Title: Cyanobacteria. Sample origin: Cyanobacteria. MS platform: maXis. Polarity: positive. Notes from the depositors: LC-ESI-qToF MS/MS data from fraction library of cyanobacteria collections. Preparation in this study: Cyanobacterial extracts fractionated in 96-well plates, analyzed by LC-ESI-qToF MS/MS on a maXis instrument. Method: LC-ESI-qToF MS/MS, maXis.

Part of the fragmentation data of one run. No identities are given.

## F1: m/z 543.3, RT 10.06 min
{157.1|42; 197.1|44; 200.9|61; 232.1|48; 318.2|55; 339.1|999; 340.1|253; 340.2|46; 341.1|77; 413.2|61; 413.3|93; 428.2|307; 428.3|45; 429.2|135; 430.2|88; 541.4|56; 543.2|86; 543.3|48}

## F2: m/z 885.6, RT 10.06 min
{159.0|58; 226.9|106; 413.3|492; 414.3|126; 427.3|51; 430.9|48; 438.0|42; 492.6|40; 494.6|493; 495.3|999; 495.4|68; 495.6|123; 496.3|303; 497.3|57; 497.4|50; 497.4|45; 514.3|53; 885.6|56}

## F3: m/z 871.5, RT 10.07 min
{301.1|111; 302.1|30; 413.1|21; 413.3|999; 414.3|266; 415.3|48; 431.3|31; 454.3|26; 479.3|37; 480.3|30; 480.5|126; 481.3|106; 481.4|59; 481.6|60; 482.3|47; 482.4|29; 803.5|31; 804.6|19}

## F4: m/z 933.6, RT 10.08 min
{227.0|43; 301.1|28; 333.1|47; 335.2|26; 339.1|999; 339.7|27; 340.1|157; 341.1|31; 413.2|34; 413.3|206; 414.3|31; 428.2|468; 429.2|145; 543.3|501; 544.3|201; 545.3|261; 546.3|98; 547.3|26}

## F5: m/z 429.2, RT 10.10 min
{159.0|66; 221.1|31; 223.0|37; 227.0|349; 229.0|34; 251.8|31; 301.1|36; 312.3|36; 315.3|31; 327.3|32; 358.2|31; 376.9|38; 377.9|31; 413.3|43; 427.3|999; 427.3|98; 429.2|222; 429.3|98}

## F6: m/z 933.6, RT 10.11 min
{334.2|27; 339.1|999; 340.1|231; 341.1|38; 413.2|48; 413.3|169; 414.3|48; 427.3|24; 428.2|670; 429.2|271; 430.2|75; 430.9|28; 438.2|36; 543.3|545; 544.3|250; 545.3|267; 546.3|75; 547.3|35}

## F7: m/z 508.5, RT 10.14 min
{158.2|107; 201.0|111; 251.0|93; 284.3|111; 285.3|107; 288.9|105; 306.9|101; 371.1|93; 377.1|105; 412.6|101; 413.3|946; 427.3|158; 428.3|125; 439.1|127; 465.3|99; 480.0|103; 490.5|93; 508.5|999}

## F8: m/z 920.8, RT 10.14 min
{159.0|84; 186.1|68; 227.0|172; 302.1|76; 319.1|68; 393.4|67; 405.3|67; 413.3|999; 414.3|359; 415.3|126; 446.9|75; 485.4|73; 513.4|71; 529.3|96; 533.3|67; 549.3|84; 678.0|93; 917.6|71}

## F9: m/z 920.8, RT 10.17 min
{159.0|122; 179.0|95; 227.0|198; 251.0|87; 253.9|94; 301.1|94; 359.3|92; 362.9|81; 413.3|999; 414.3|255; 459.4|131; 469.8|87; 513.4|90; 522.3|85; 530.5|136; 535.3|179; 678.0|145; 719.1|87}

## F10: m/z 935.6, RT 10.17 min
{189.0|124; 226.9|191; 301.1|105; 339.1|90; 339.1|999; 340.1|161; 341.1|121; 413.3|202; 414.2|118; 414.3|196; 427.3|484; 428.2|684; 429.2|419; 520.7|90; 543.3|750; 544.3|347; 545.3|250; 546.3|110}

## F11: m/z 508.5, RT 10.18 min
{159.0|148; 164.2|84; 227.0|82; 256.3|129; 257.3|82; 257.3|87; 265.1|87; 301.2|100; 312.2|84; 377.0|89; 381.3|95; 413.3|735; 414.3|86; 427.3|100; 428.3|140; 505.3|171; 506.3|113; 508.5|999}

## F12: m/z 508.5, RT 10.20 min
{56.2|63; 159.0|63; 175.1|62; 188.9|72; 227.0|71; 257.3|66; 262.9|69; 284.3|110; 327.3|66; 346.8|63; 371.2|66; 413.3|377; 428.3|93; 451.3|62; 505.3|134; 506.3|99; 508.2|68; 508.5|999}

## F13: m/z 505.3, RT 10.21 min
{169.1|181; 184.9|282; 188.1|166; 196.0|148; 229.2|214; 271.3|148; 320.9|199; 340.1|163; 393.2|174; 395.3|177; 414.8|156; 427.3|999; 460.2|170; 473.2|159; 486.9|174; 503.3|210; 503.3|166; 505.3|322}

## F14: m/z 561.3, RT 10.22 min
{227.0|16; 355.1|999; 356.1|268; 357.1|117; 358.1|30; 413.3|16; 424.9|18; 427.3|86; 428.3|50; 429.3|17; 430.9|46; 444.2|322; 445.2|107; 446.2|21; 559.3|23; 559.4|18; 559.5|17; 561.3|63}

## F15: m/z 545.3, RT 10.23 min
{49.5|48; 141.5|43; 232.1|50; 339.1|999; 340.1|265; 341.1|66; 413.2|60; 413.3|105; 414.3|73; 428.2|167; 429.2|75; 510.3|50; 510.9|55; 543.3|47; 543.4|48; 545.3|45; 545.4|49; 545.4|47}

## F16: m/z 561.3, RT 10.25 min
{159.0|12; 288.9|17; 355.1|999; 356.1|292; 357.1|78; 358.1|26; 427.3|84; 428.3|48; 429.3|13; 444.2|347; 444.4|13; 445.2|79; 446.2|40; 493.3|11; 558.4|11; 559.3|19; 559.4|16; 561.3|45}

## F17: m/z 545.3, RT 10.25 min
{136.5|47; 189.3|50; 333.2|53; 335.2|89; 339.1|999; 340.1|416; 341.1|117; 370.8|48; 413.3|177; 428.2|181; 429.2|279; 433.8|48; 489.3|49; 501.3|58; 502.5|51; 543.4|105; 545.3|52; 545.4|106}

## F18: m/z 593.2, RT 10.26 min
{159.0|67; 180.1|59; 184.9|181; 226.9|62; 254.3|60; 339.1|58; 345.2|60; 388.8|81; 413.3|64; 427.3|184; 437.2|60; 444.2|999; 445.2|366; 445.5|77; 446.2|147; 459.9|66; 495.6|67; 590.9|76}

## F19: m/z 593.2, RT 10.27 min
{147.0|31; 184.9|45; 201.1|31; 226.9|49; 371.3|31; 373.0|41; 444.2|999; 445.2|381; 446.2|136; 447.2|60; 456.8|51; 466.3|36; 476.2|31; 524.8|35; 526.9|34; 590.4|32; 591.3|32; 591.4|41}

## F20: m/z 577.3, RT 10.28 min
{216.0|88; 227.0|137; 304.2|82; 308.9|80; 341.1|78; 346.8|83; 407.2|80; 413.2|229; 414.2|123; 427.3|78; 428.2|999; 429.2|349; 429.3|97; 430.2|102; 539.0|73; 539.3|75; 574.4|106; 575.4|116}

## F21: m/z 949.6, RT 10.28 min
{226.9|84; 235.1|63; 339.1|999; 340.1|304; 355.1|140; 413.3|75; 419.0|63; 427.3|111; 428.2|402; 429.2|184; 445.2|76; 543.3|69; 544.3|70; 545.3|511; 546.3|252; 560.3|66; 561.3|203; 562.3|132}

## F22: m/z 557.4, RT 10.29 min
{61.2|75; 194.7|65; 223.1|63; 227.0|93; 233.2|59; 322.0|65; 355.1|999; 355.6|60; 356.1|139; 375.0|59; 413.3|59; 444.2|773; 445.2|136; 488.4|63; 554.4|123; 554.5|65; 554.8|69; 557.4|162}

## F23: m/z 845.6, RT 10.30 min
{210.2|56; 227.0|113; 315.2|86; 413.3|71; 427.3|876; 427.4|58; 428.3|301; 429.3|84; 430.3|88; 437.3|59; 439.3|360; 440.3|148; 441.3|999; 442.3|249; 443.3|244; 444.3|75; 445.3|76; 458.3|62}

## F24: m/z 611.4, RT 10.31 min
{191.2|80; 205.1|78; 207.1|93; 213.1|84; 226.9|80; 311.2|97; 331.2|82; 342.2|82; 343.2|112; 413.3|84; 429.2|114; 431.2|80; 445.2|89; 511.6|99; 545.3|86; 576.4|84; 609.4|97; 611.4|999}

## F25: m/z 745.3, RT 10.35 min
{67.3|34; 180.4|26; 226.9|97; 301.1|26; 369.0|28; 374.1|25; 413.3|57; 540.9|32; 568.3|27; 609.0|30; 640.3|66; 709.4|110; 716.9|28; 743.4|235; 743.4|48; 743.5|25; 745.3|999; 745.5|47}

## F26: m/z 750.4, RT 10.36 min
{226.9|194; 273.0|72; 329.2|79; 361.3|76; 413.3|96; 591.3|89; 642.3|93; 709.4|999; 710.4|407; 711.4|362; 712.4|269; 713.4|79; 746.4|185; 746.5|79; 746.8|85; 747.3|288; 747.9|191; 748.4|164}

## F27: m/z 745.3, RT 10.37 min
{133.0|76; 159.0|131; 226.9|113; 233.1|74; 325.3|73; 326.9|99; 339.2|80; 441.3|141; 607.5|76; 640.3|140; 641.3|89; 678.8|79; 709.4|321; 710.4|99; 715.4|86; 743.3|265; 745.3|999; 745.5|77}

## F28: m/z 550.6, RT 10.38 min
{129.0|138; 187.1|76; 210.1|73; 254.3|73; 270.3|78; 299.4|78; 339.1|72; 392.3|75; 398.0|92; 413.3|259; 415.3|68; 441.3|243; 509.3|181; 510.3|169; 538.0|81; 547.8|81; 548.3|70; 550.6|999}

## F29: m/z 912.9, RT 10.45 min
{133.8|45; 227.0|114; 260.1|41; 362.9|104; 427.3|54; 430.9|38; 441.3|56; 442.3|40; 491.2|43; 492.5|96; 494.3|46; 494.6|999; 495.6|501; 496.6|72; 497.6|54; 498.9|40; 845.5|42; 909.7|53}

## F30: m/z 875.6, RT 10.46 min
{252.9|31; 301.3|31; 353.1|35; 441.3|52; 442.3|68; 442.3|30; 453.3|31; 455.3|44; 456.8|35; 457.3|999; 457.4|42; 458.3|275; 459.3|188; 459.4|82; 460.3|62; 460.4|34; 463.3|31; 463.4|42}

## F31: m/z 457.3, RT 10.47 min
{149.1|91; 226.1|104; 226.9|89; 256.9|98; 281.9|104; 290.9|93; 304.9|87; 320.9|104; 377.3|106; 389.9|102; 413.2|119; 413.3|144; 414.3|104; 416.1|148; 447.8|125; 455.3|178; 457.3|999; 457.3|261}

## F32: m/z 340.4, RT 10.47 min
{66.0|73; 78.8|68; 95.1|93; 97.0|67; 135.0|59; 142.5|106; 155.1|81; 161.1|88; 169.0|85; 184.1|65; 212.9|60; 217.7|76; 240.9|70; 321.3|85; 334.3|62; 338.3|62; 340.2|83; 340.4|999}

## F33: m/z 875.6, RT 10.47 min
{227.0|82; 252.9|26; 353.1|48; 365.1|27; 441.3|71; 443.3|23; 453.3|25; 457.0|25; 457.3|999; 458.3|235; 459.3|114; 459.3|27; 459.4|41; 461.3|26; 461.3|63; 566.9|30; 873.3|28; 875.4|29}

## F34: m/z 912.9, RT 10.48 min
{225.1|32; 226.9|122; 300.1|35; 362.9|45; 408.7|35; 427.3|84; 430.9|31; 441.3|86; 491.4|31; 492.6|31; 494.6|999; 495.6|598; 496.6|58; 498.2|37; 643.0|35; 646.8|48; 909.6|41; 912.6|33}

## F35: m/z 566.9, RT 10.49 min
{159.0|208; 186.9|93; 227.0|999; 229.0|147; 281.9|97; 288.9|100; 294.9|173; 295.9|110; 317.2|99; 362.9|954; 369.4|113; 398.1|104; 430.9|716; 441.3|342; 449.2|102; 462.2|95; 524.7|95; 543.2|104}

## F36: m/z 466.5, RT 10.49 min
{53.1|99; 149.0|181; 159.0|80; 173.7|80; 216.0|84; 275.2|110; 330.2|89; 382.3|77; 391.3|77; 395.2|94; 419.3|110; 420.3|82; 427.3|327; 441.4|77; 463.4|79; 466.3|77; 466.5|999; 466.8|101}

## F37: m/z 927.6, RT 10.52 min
{226.9|16; 315.2|27; 441.3|999; 442.3|245; 443.3|51; 482.3|18; 505.3|18; 507.3|41; 508.4|24; 508.5|34; 508.6|58; 509.3|102; 510.3|44; 510.5|16; 859.4|17; 859.6|66; 860.6|43; 861.6|23}

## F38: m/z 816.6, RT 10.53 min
{97.1|105; 159.0|109; 227.0|137; 244.1|239; 262.1|96; 315.2|98; 339.1|92; 363.3|90; 379.9|163; 398.3|483; 399.3|139; 399.3|92; 400.3|90; 438.6|101; 441.3|999; 442.3|674; 814.6|269; 816.6|126}

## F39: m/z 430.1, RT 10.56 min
{60.7|70; 98.9|66; 107.1|82; 149.0|76; 150.0|90; 159.0|110; 173.1|70; 227.0|999; 248.9|61; 279.9|76; 292.6|72; 375.2|60; 390.3|60; 427.3|160; 427.3|134; 428.3|179; 428.4|64; 430.3|64}

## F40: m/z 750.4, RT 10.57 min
{184.9|29; 266.0|47; 333.1|29; 373.6|32; 442.3|47; 549.4|31; 653.3|44; 685.9|31; 693.4|30; 694.4|59; 697.4|32; 709.4|999; 710.4|512; 711.4|549; 712.4|204; 713.4|45; 746.8|39; 750.4|88}

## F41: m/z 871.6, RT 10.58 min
{115.6|24; 185.5|20; 220.9|22; 300.0|23; 441.3|127; 442.3|44; 453.3|125; 454.3|91; 455.3|46; 456.3|36; 456.9|35; 457.3|999; 457.4|20; 458.1|20; 458.3|147; 459.3|55; 459.3|20; 807.5|22}

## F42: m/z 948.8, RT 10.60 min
{159.0|68; 211.2|69; 226.9|172; 249.1|71; 269.9|69; 315.2|77; 362.9|112; 365.9|74; 441.3|999; 442.3|361; 443.3|207; 462.8|69; 463.1|71; 499.8|76; 527.9|82; 529.2|76; 530.5|118; 948.8|96}

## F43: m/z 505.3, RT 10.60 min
{121.1|33; 171.0|31; 192.1|31; 222.1|33; 223.0|48; 256.3|52; 284.3|45; 286.3|34; 398.8|41; 418.2|32; 426.2|33; 440.7|32; 441.3|999; 442.3|120; 443.3|35; 448.6|35; 457.3|38; 505.3|40}

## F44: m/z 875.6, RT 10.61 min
{91.9|10; 320.9|10; 441.3|156; 442.3|91; 443.3|15; 444.3|11; 453.3|55; 454.3|59; 455.3|128; 456.3|51; 457.3|999; 458.3|322; 459.3|133; 460.3|38; 461.3|13; 482.3|11; 608.9|10; 873.6|15}

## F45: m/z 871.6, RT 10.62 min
{226.9|34; 252.9|28; 392.6|27; 441.3|302; 442.3|163; 453.3|231; 454.3|177; 455.3|224; 456.3|44; 457.3|999; 457.3|32; 458.3|161; 459.3|72; 495.6|25; 510.6|26; 867.6|26; 869.5|26; 871.6|26}

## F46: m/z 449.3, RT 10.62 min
{97.1|90; 159.0|76; 161.1|72; 169.6|73; 182.1|81; 187.1|163; 193.1|87; 196.2|78; 202.4|101; 211.1|232; 225.1|440; 226.1|119; 243.9|79; 263.3|92; 381.3|79; 403.3|78; 449.3|999; 449.4|104}

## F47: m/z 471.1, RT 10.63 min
{216.0|310; 217.9|135; 226.0|137; 228.9|193; 230.9|150; 261.9|206; 263.9|230; 279.9|999; 281.9|497; 289.9|365; 291.9|204; 302.9|278; 304.9|252; 427.3|156; 430.1|780; 431.1|453; 432.1|359; 471.3|303}

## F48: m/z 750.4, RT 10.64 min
{91.0|13; 135.0|12; 244.0|13; 441.2|12; 441.3|21; 535.2|13; 653.3|21; 693.3|47; 694.4|22; 695.3|14; 709.4|999; 710.0|14; 710.4|449; 711.4|514; 712.4|195; 713.4|60; 750.4|19; 750.5|32}

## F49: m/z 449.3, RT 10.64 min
{135.1|64; 143.1|67; 147.1|62; 158.8|88; 171.1|60; 182.1|63; 187.1|293; 187.1|107; 197.1|64; 199.1|114; 211.1|195; 225.1|649; 226.1|181; 227.0|65; 239.1|69; 249.1|65; 302.9|69; 449.3|999}

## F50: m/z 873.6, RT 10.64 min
{226.9|66; 315.2|24; 316.2|26; 330.2|29; 441.3|453; 442.2|26; 442.3|161; 443.3|37; 453.2|43; 453.3|210; 454.3|81; 455.3|472; 456.3|138; 457.3|999; 458.3|243; 459.3|59; 871.6|24; 873.6|23}

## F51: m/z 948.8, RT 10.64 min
{158.0|54; 208.0|52; 227.0|106; 278.1|52; 294.9|51; 313.2|50; 362.9|77; 363.9|62; 441.3|999; 442.0|89; 442.3|470; 462.8|51; 498.9|64; 529.3|56; 530.8|56; 584.5|50; 634.9|50; 884.8|50}

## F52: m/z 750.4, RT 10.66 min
{430.9|14; 441.3|21; 632.5|13; 653.3|29; 693.4|52; 694.3|32; 705.9|12; 709.4|999; 709.6|16; 710.4|416; 711.4|603; 711.5|13; 712.4|220; 713.4|48; 746.8|15; 750.4|21; 750.5|27; 750.6|17}

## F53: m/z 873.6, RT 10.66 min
{219.2|30; 224.3|22; 227.0|57; 240.0|23; 315.2|53; 329.2|37; 441.3|999; 442.3|294; 443.3|43; 444.3|32; 453.3|239; 454.3|112; 455.3|993; 456.3|315; 457.3|876; 458.3|219; 459.3|67; 873.6|40}

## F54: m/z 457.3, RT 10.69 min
{165.2|42; 171.0|40; 185.9|38; 247.1|38; 277.5|54; 279.9|36; 299.2|35; 306.0|42; 315.2|39; 346.8|37; 375.3|38; 413.3|44; 417.3|38; 420.7|37; 425.3|42; 455.3|999; 457.3|300; 457.3|140}

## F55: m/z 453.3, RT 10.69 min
{182.0|155; 184.9|151; 226.1|139; 239.1|139; 276.3|155; 287.9|218; 307.9|139; 315.2|155; 365.2|206; 385.2|214; 388.7|178; 413.3|234; 415.3|258; 419.4|163; 435.3|202; 451.4|182; 451.5|238; 453.3|999}

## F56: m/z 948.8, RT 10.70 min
{183.1|74; 227.0|218; 306.9|176; 320.9|82; 347.2|86; 362.9|287; 371.2|74; 441.3|999; 442.3|344; 443.3|77; 443.9|97; 458.3|94; 459.3|84; 524.8|76; 530.5|140; 531.5|102; 532.4|77; 948.8|92}

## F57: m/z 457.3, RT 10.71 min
{47.3|14; 132.0|15; 182.1|16; 185.9|13; 291.2|13; 296.8|14; 304.6|18; 315.2|44; 320.9|14; 329.2|19; 425.0|17; 447.3|18; 454.2|14; 454.3|18; 454.7|14; 455.3|999; 457.3|134; 457.3|122}

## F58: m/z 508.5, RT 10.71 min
{167.2|15; 246.3|16; 256.3|50; 284.3|46; 285.3|23; 315.2|18; 316.2|15; 326.3|14; 343.4|15; 439.1|23; 441.3|999; 442.3|181; 443.3|54; 459.3|18; 482.3|14; 505.3|17; 508.5|14; 508.5|286}

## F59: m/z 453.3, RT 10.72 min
{142.1|117; 184.9|126; 216.8|117; 222.1|123; 316.2|114; 329.2|192; 337.9|126; 359.2|162; 368.1|120; 371.2|114; 383.0|129; 410.7|126; 413.3|309; 421.2|150; 446.7|135; 451.5|177; 453.0|171; 453.3|999}

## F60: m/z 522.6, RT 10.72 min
{175.1|82; 253.0|97; 299.1|86; 377.6|80; 419.2|80; 425.3|86; 441.3|212; 442.3|273; 443.3|88; 445.3|88; 455.3|441; 456.3|313; 468.9|84; 505.7|97; 520.6|121; 520.6|82; 522.5|82; 522.6|999}
